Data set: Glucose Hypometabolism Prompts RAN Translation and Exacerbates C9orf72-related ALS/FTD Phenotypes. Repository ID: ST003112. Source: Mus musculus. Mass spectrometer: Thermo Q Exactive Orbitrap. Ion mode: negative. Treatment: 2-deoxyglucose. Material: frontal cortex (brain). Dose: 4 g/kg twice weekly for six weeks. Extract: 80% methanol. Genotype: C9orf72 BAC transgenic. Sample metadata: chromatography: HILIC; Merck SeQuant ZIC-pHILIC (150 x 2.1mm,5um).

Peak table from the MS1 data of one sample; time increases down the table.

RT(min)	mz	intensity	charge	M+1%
11.66	267.939	8.9e4	-	-
11.66	360.922	8.4e4	-	-
11.66	149.945	7.6e4	-	-
11.66	380.990	7.2e4	-	-
11.66	372.980	7.1e4	-	-
11.66	298.038	6.0e4	-	-
11.66	115.015	5.6e4	-	-
11.66	141.056	5.4e4	-	-
11.66	239.587	2.6e4	-	-
11.68	239.087	3.2e5	-	-
11.68	395.063	2.9e5	-	-
11.68	239.176	1.9e5	-	-
11.68	179.063	1.6e5	-	-
11.68	191.056	1.2e5	-	-
11.68	238.983	1.1e5	-	-
11.68	179.045	1.1e5	-	-
11.68	179.119	1.1e5	-	-
11.68	321.023	1.1e5	-	-
11.68	580.121	1.1e5	-	-
11.68	283.944	1.0e5	-	-
11.68	132.047	1.0e5	-	-
11.68	269.088	1.0e5	-	-
11.68	210.911	9.0e4	-	-
11.68	230.067	7.5e4	-	-
11.68	247.971	7.3e4	-	-
11.68	344.917	5.2e4	-	-
11.68	531.123	4.8e4	-	-
11.70	140.035	1.6e5	-	-
11.70	396.083	1.5e5	-	-
11.70	259.057	9.5e4	-	-
11.70	171.066	8.9e4	-	-
11.70	185.082	7.8e4	-	-
11.70	215.067	6.6e4	-	-
11.70	388.975	5.4e4	-	-
11.70	385.030	5.3e4	-	-
11.70	268.936	4.6e4	-	-
11.70	127.999	4.2e4	-	-
11.70	341.051	3.8e4	-	-
11.72	148.033	2.6e5	1	18
11.72	239.017	2.5e5	-	-
